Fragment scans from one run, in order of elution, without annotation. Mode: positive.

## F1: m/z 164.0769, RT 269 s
     Mass  height %
  105.030       100
  106.034        12
  164.077        31

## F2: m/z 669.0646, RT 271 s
     Mass  height %
   89.054         6
  133.083        14
  166.087         6
  177.112         7
  210.119         5
  221.136         5
  666.716         6
  667.059        16
  667.395        16
  669.060       100

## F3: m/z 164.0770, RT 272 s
     Mass  height %
  105.030       100
  106.033        14
  164.077        29

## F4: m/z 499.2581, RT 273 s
     Mass  height %
   85.100        18
   89.055        35
  133.082        36
  143.031        45
  145.048        26
  151.093        26
  177.108        26
  225.005       100
  331.071        25
  497.310        18

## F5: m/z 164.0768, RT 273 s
     Mass  height %
  105.030       100
  106.033        10
  164.077        34

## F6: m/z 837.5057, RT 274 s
     Mass  height %
   89.055         3
  133.083         7
  177.111         4
  221.139         2
  265.164         2
  291.231         3
  834.489         2
  835.021        14
  835.523        13
  837.500       100

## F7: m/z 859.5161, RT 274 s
     Mass  height %
   89.056         3
  133.083         6
  177.112         4
  221.138         2
  291.231         3
  827.011         3
  856.502         2
  857.033        16
  857.537        16
  859.513       100

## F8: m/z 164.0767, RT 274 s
     Mass  height %
  105.030       100
  106.033        10
  164.077        36

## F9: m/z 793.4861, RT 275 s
     Mass  height %
   89.055        35
  133.083        83
  155.098        18
  177.110        56
  221.138        24
  243.151        25
  291.232        39
  790.463        38
  790.991        99
  791.495       100

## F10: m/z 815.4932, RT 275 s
     Mass  height %
   89.056         5
  133.083         7
  177.111         5
  221.138         5
  291.232         4
  782.480         3
  812.479         4
  813.006        14
  813.508        13
  815.486       100

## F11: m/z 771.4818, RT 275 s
     Mass  height %
   89.055        53
  133.083        94
  177.111        65
  221.137        34
  243.150        23
  247.206        24
  291.231        34
  768.449        42
  768.978       100
  769.483        82

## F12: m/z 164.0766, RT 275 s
     Mass  height %
  105.030       100
  106.033        13
  164.077        39

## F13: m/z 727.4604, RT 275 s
     Mass  height %
   89.055        45
  133.083       100
  177.111        75
  199.124        32
  221.138        49
  243.151        31
  291.232        48
  724.426        37
  724.953        69
  725.453        49

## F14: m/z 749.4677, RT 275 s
     Mass  height %
   89.055        42
  133.083       100
  177.111        71
  199.123        29
  221.138        57
  247.204        28
  291.232        46
  746.438        46
  746.965       100
  747.471        75

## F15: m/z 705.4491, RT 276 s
     Mass  height %
  365.136       100
  366.140        20

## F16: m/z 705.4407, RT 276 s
     Mass  height %
   89.055         6
  133.083        10
  177.111         8
  221.139         6
  291.232         5
  365.136       100
  366.140        21
  702.940        10
  703.443         7

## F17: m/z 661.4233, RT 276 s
     Mass  height %
   89.055        62
  133.083       100
  155.097        39
  177.111        76
  199.124        45
  221.138        55
  291.231        42
  365.136        35
  658.913        39
  659.415        36

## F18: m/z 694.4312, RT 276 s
     Mass  height %
   89.055        71
  133.083       100
  166.089        43
  177.110        75
  188.101        43
  232.128        40
  291.231        55
  333.215        40
  691.398        41
  694.436        59

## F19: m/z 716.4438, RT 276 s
     Mass  height %
   89.056        50
  133.084       100
  166.088        32
  177.111        43
  188.102        31
  254.143        29
  291.233        38
  451.227        30
  713.412        41
  716.444        36

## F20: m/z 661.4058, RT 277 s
     Mass  height %
   89.055        60
  133.083       100
  177.110       100
  199.124        50
  221.137        57
  243.151        30
  291.233        53
  658.387        35
  658.915        87
  659.418        60

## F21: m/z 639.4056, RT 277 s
     Mass  height %
   89.055        59
  133.083        98
  177.110       100
  199.124        46
  221.138        52
  243.150        36
  291.232        37
  636.376        39
  636.899        37
  637.406        39

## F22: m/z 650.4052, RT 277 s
     Mass  height %
   89.055        66
  133.084       100
  166.089        46
  177.111        55
  188.102        50
  210.116        44
  232.129        56
  291.231        49
  311.203        37
  650.404        46

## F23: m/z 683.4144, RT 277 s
     Mass  height %
   89.055         7
  133.083        10
  177.111         6
  221.138         4
  247.204         3
  291.232         4
  680.403         3
  680.929         9
  681.432         8
  683.409       100

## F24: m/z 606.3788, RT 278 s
     Mass  height %
   89.055        83
  133.083       100
  166.089        53
  177.111        61
  188.102        54
  210.116        46
  232.129        59
  254.142        44
  291.232        48
  311.201        49

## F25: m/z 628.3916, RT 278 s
     Mass  height %
   89.055        71
  133.083       100
  144.073        46
  177.110        78
  188.102        43
  210.116        40
  247.206        38
  254.142        45
  291.230        55
  311.201        39

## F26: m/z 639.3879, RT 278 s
     Mass  height %
   89.056         6
  133.083        10
  155.097         4
  177.110         7
  199.124         3
  221.137         6
  291.234         4
  636.900         7
  637.405         5
  639.383       100

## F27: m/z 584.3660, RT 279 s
     Mass  height %
   85.097        28
   89.055        70
  133.082       100
  166.089        37
  177.111        62
  188.102        35
  210.116        38
  232.128        37
  291.231        41
  581.331        39

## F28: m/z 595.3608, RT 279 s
     Mass  height %
   89.055         8
  133.084        11
  155.096         4
  177.111         8
  199.124         4
  221.136         5
  291.232         4
  592.350         4
  592.878         5
  595.356       100

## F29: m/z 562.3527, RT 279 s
     Mass  height %
   85.097        42
   89.055        78
  133.083       100
  166.088        68
  177.110        69
  188.102        64
  210.115        49
  247.205        48
  291.233        54
  451.233        39

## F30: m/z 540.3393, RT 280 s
     Mass  height %
   85.097        40
   89.056        76
   99.113        19
  133.082       100
  144.074        18
  177.111        39
  188.102        18
  221.137        22
  291.232        18
  371.229        27

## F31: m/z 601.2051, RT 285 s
     Mass  height %
  133.083         2
  177.109         1
  233.078         4
  381.094         6
  382.095         1
  479.172         3
  518.377         1
  583.439         2
  598.389         1
  601.205       100

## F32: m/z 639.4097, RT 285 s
     Mass  height %
  133.082         2
  163.070         2
  337.235         2
  553.306         1
  561.396        11
  562.400         3
  636.388         1
  637.367         1
  637.408         1
  639.408       100

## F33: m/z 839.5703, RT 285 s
     Mass  height %
  818.580         1
  835.623         1
  836.458         1
  836.509         1
  836.624         1
  837.495         1
  837.551         2
  839.569       100

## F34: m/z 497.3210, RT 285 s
     Mass  height %
   89.056         9
  133.082        12
  177.111         7
  221.139         3
  257.250         2
  327.204         4
  494.314         3
  495.328         3
  495.385         5
  497.320       100

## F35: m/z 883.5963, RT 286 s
     Mass  height %
  133.085         1
  879.643         1
  880.643         1
  881.520         1
  881.595         1
  883.596       100

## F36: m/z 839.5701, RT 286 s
     Mass  height %
  133.081         1
  835.623         1
  837.540         1
  839.570       100

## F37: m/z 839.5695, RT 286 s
     Mass  height %
  835.614         1
  836.618         1
  837.571         1
  839.569       100

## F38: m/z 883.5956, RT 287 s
     Mass  height %
  879.643         2
  880.650         1
  883.596       100

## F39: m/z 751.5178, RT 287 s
     Mass  height %
  749.504         1
  751.518       100

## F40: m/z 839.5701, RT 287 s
     Mass  height %
  835.618         1
  836.624         1
  839.570       100

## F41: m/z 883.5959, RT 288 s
     Mass  height %
  177.111         1
  879.644         2
  880.653         1
  883.596       100

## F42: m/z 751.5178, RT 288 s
     Mass  height %
  748.570         1
  751.518       100

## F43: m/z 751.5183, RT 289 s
     Mass  height %
  748.569         1
  751.517       100

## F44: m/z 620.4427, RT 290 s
     Mass  height %
  540.010         2
  620.443       100

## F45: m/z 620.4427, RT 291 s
     Mass  height %
  540.004         2
  620.443       100

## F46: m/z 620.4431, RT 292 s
     Mass  height %
  540.009         3
  620.443       100

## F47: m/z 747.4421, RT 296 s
     Mass  height %
  445.232       100
  446.236        30
  447.239         4

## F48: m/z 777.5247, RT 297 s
     Mass  height %
  355.281        86
  356.288        27
  445.233       100
  446.232        28
  447.238         5
  773.549         5
  777.532         4

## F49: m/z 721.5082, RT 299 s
     Mass  height %
  337.104         1
  355.286         1
  717.925         1
  718.182         1
  718.460         1
  719.450         1
  719.489         1
  721.507       100

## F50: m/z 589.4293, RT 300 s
     Mass  height %
  409.344         2
  410.353         2
  413.380         1
  587.345         1
  587.382         1
  587.419         1
  589.429       100

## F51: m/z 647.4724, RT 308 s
     Mass  height %
  184.070         1
  337.105        15
  338.109         2
  369.246         1
  429.254         1
  644.441         2
  644.946         1
  645.420         5
  645.442         5
  647.469       100

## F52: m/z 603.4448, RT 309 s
     Mass  height %
  219.114         1
  219.212         1
  283.257         1
  365.134         2
  445.275         1
  600.420         2
  600.925         1
  601.408         6
  601.944         1
  603.442       100

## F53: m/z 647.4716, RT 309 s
     Mass  height %
  221.114         1
  281.250         1
  337.104        22
  338.109         4
  439.348         1
  440.355         1
  638.408         1
  644.425         2
  645.416         5
  647.469       100

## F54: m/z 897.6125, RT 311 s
     Mass  height %
  188.124         3
  442.358         4
  443.352         1
  464.338         5
  465.337         3
  893.615         1
  893.659         2
  894.604         2
  894.665         2
  897.612       100

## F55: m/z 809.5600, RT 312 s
     Mass  height %
  337.109         1
  471.237         1
  483.352         1
  495.256         1
  805.576         1
  805.972         1
  806.479         1
  807.525         1
  807.556         1
  809.559       100

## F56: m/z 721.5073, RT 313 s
     Mass  height %
  719.473         1
  721.506       100

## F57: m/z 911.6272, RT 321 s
     Mass  height %
  466.351         1
  559.279         1
  907.601         2
  907.684         2
  908.633         2
  909.419         1
  909.513         1
  909.581         1
  909.616         2
  911.628       100

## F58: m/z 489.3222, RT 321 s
     Mass  height %
  263.155         4
  411.327         4
  413.329         8
  469.336         4
  470.332         4
  486.337         9
  486.396         5
  487.304        34
  487.349        18
  489.321       100

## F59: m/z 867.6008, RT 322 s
     Mass  height %
  409.202         1
  551.314         2
  552.320         1
  559.292         2
  863.578         2
  863.651         2
  864.540         1
  864.618         1
  865.590         1
  867.602       100

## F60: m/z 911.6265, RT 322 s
     Mass  height %
  466.356         2
  467.353         1
  559.275         1
  560.299         2
  907.619         4
  907.662         3
  908.561         2
  909.547         2
  909.614         3
  911.625       100

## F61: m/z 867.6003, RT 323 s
     Mass  height %
  551.322         5
  552.323         2
  559.292         2
  863.519         1
  863.635         2
  864.022         2
  864.528         1
  864.617         1
  865.597         1
  867.600       100

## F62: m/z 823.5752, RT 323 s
     Mass  height %
  365.150         1
  819.504         1
  819.570         1
  819.614         1
  820.552         1
  820.611         1
  821.512         1
  821.553         1
  823.575       100

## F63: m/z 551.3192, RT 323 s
     Mass  height %
  449.251         2
  451.277         1
  477.243         5
  477.285         2
  493.239         2
  548.367         1
  549.308        11
  549.378         6
  549.455         1
  551.321       100

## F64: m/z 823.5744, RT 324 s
     Mass  height %
  347.259         1
  802.599         1
  819.588         1
  819.627         1
  820.554         1
  820.616         1
  821.540         1
  823.575       100

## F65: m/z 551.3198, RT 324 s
     Mass  height %
  207.130         3
  337.110         4
  384.216         3
  546.870         3
  548.350         4
  548.394         4
  549.299        24
  549.372        10
  549.426         3
  551.319       100

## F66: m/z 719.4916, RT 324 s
     Mass  height %
  243.145         4
  545.383         5
  560.359         4
  640.305         4
  716.461        58
  716.961        63
  717.471        40
  717.533         8
  717.962         8
  719.491       100

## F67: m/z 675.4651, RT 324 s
     Mass  height %
  197.132         2
  283.270         2
  337.105         9
  348.260         3
  365.135        14
  366.136         4
  655.440         1
  672.454         5
  673.476         5
  675.465       100

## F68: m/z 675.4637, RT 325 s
     Mass  height %
  337.103        32
  365.137        47
  366.147         7
  672.436        47
  672.530         6
  672.936        50
  673.443        31
  673.539         6
  673.930         5
  675.467       100

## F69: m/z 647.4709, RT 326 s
     Mass  height %
  337.104         2
  647.471       100

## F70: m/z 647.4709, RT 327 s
     Mass  height %
  337.105         2
  647.471       100

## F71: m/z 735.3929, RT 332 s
     Mass  height %
  261.107         2
  615.443         1
  731.453         2
  731.491         3
  731.524         3
  732.526         6
  733.413         2
  733.501         2
  733.534         3
  735.393       100

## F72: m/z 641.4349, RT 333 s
     Mass  height %
  117.089         2
  325.202         3
  337.104         4
  469.321         2
  638.352         3
  638.455         3
  639.375         3
  639.459         5
  639.881         3
  641.437       100

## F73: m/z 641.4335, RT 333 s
     Mass  height %
  175.132         4
  325.199         3
  337.103         6
  638.425         4
  638.465         4
  639.372        12
  639.448         6
  639.478         7
  639.882         7
  641.435       100

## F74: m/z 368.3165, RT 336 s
     Mass  height %
  124.077         5
  137.127         5
  142.157         7
  161.131         6
  171.976        10
  280.274         8
  326.308        12
  365.138         7
  366.139        69
  368.318       100

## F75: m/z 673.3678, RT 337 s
     Mass  height %
  117.050         6
  407.202        17
  408.208         7
  422.353         6
  617.313         7
  670.456        77
  670.894         6
  670.957        89
  671.462        32
  673.367       100

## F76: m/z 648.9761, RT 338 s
     Mass  height %
  108.082        14
  117.086        25
  137.105        18
  157.120         5
  166.126         8
  175.130        19
  204.150         8
  233.177         9
  337.104       100
  338.110        13

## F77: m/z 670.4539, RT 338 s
     Mass  height %
  117.089         4
  175.132         4
  325.202         4
  407.204         5
  667.447        15
  667.787        10
  668.124         5
  668.429         5
  668.501         6
  670.455       100

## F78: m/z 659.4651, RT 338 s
     Mass  height %
   81.027        36
  117.088        82
  175.133        66
  186.124       100
  215.142        67
  233.173        37
  244.166        66
  273.188        37
  656.527        35
  657.494        56

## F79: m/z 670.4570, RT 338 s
     Mass  height %
  108.083         3
  186.123         7
  283.266         4
  325.196         4
  365.132         4
  667.455         9
  667.499         5
  668.470         7
  668.783         3
  670.456       100

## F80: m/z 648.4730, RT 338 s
     Mass  height %
  117.089        20
  137.102        16
  166.126        11
  175.130        23
  195.146         8
  204.154        13
  233.175        15
  337.107       100
  338.110        15
  645.473        11

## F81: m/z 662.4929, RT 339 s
     Mass  height %
  117.088        44
  157.100        48
  175.134        38
  186.123        97
  215.146        41
  233.172        42
  273.186        49
  447.291        55
  563.386        32
  662.493       100

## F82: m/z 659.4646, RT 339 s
     Mass  height %
  117.087        45
  157.101        42
  175.133        33
  186.123       100
  215.143        46
  233.175        36
  244.166        60
  389.250        32
  447.290        30
  657.493        26

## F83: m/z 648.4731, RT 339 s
     Mass  height %
  101.092        13
  108.082        28
  115.073        16
  117.087        46
  137.105        32
  175.131        40
  204.154        23
  233.173        40
  337.104       100
  645.454        27

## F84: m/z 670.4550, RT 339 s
     Mass  height %
  186.124         3
  244.162         3
  365.147         3
  667.381         3
  667.450         8
  667.504         4
  667.788         8
  667.964         3
  668.454         6
  670.456       100

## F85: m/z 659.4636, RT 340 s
     Mass  height %
  101.091        42
  117.088        82
  157.100        84
  175.130        60
  186.123       100
  215.142        61
  244.166        62
  273.187        43
  447.293        47
  657.490        61

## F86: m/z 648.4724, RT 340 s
     Mass  height %
  108.083        35
  117.087        48
  137.105        37
  166.126        21
  175.132        45
  204.153        24
  233.175        36
  262.196        15
  337.104       100
  645.452        21

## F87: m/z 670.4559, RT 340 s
     Mass  height %
   87.041         2
  215.015         3
  365.145         2
  621.420         2
  667.471         6
  667.784         4
  667.986         2
  668.123         5
  668.465         6
  670.455       100

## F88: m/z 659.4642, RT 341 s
     Mass  height %
   81.026        25
  117.087        31
  175.132        49
  185.117        31
  186.122       100
  215.145        49
  233.173        23
  244.165        43
  621.414        24
  657.487        40

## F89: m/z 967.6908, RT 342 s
     Mass  height %
  115.070         1
  117.087         2
  175.130         1
  233.174         1
  262.197         1
  291.720         1
  963.733         2
  964.755         1
  965.670         1
  967.689       100

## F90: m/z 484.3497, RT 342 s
     Mass  height %
   81.027        58
  115.109        73
  117.088        88
  173.154       100
  185.135        79
  214.156        37
  231.195        79
  243.175        37
  481.373        73
  482.364        65

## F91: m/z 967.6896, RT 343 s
     Mass  height %
  137.105         1
  159.139         1
  175.132         1
  233.172         1
  291.217         1
  963.642         1
  963.740         2
  964.736         1
  965.675         1
  967.689       100

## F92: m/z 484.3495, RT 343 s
     Mass  height %
   81.025        49
  115.109        80
  173.152       100
  175.131        25
  185.132        50
  231.194        20
  371.242        21
  429.283        30
  481.352        41
  482.360        25

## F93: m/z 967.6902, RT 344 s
     Mass  height %
  101.094         1
  117.085         1
  175.128         1
  233.172         1
  963.693         1
  963.740         2
  964.617         1
  964.747         1
  965.664         1
  967.689       100

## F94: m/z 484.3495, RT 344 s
     Mass  height %
   81.026        45
  115.107        55
  117.086        20
  173.151       100
  185.134        52
  214.154        34
  233.173        16
  371.239        17
  481.367        52
  482.366        50

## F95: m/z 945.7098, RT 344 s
     Mass  height %
  115.109        60
  117.088        20
  173.152       100
  174.155        13
  231.194        42
  232.201        11
  249.208        11
  289.237        13
  347.280        14
  945.698        10

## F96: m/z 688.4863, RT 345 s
     Mass  height %
   81.027        55
  117.089        69
  157.123        44
  175.134        71
  186.123       100
  215.145        49
  244.166        96
  447.299        62
  621.417        50
  685.487        90

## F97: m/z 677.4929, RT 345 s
     Mass  height %
  108.082        13
  117.087        25
  137.104         9
  175.132        19
  233.175         7
  291.214         9
  337.105        46
  338.107        10
  365.135       100
  366.139        22

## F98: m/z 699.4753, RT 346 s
     Mass  height %
  186.122         5
  331.234         3
  337.108         4
  696.476         4
  696.555         3
  697.083         3
  697.442         4
  697.496         8
  697.548         4
  699.477       100

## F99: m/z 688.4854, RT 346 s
     Mass  height %
   99.076        29
  117.088        78
  175.133        56
  186.123       100
  215.144        63
  233.174        39
  244.167        55
  273.188        45
  447.300        29
  686.450        30

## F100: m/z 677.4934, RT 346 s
     Mass  height %
  108.083        46
  117.088        47
  137.104        42
  166.125        28
  175.132        57
  204.151        36
  233.174        45
  337.105        76
  365.137       100
  366.140        25

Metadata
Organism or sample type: Homo sapiens
Acquired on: maXis
Clinical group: healthy
Material: skin
Data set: DrugMetabolism
Accession: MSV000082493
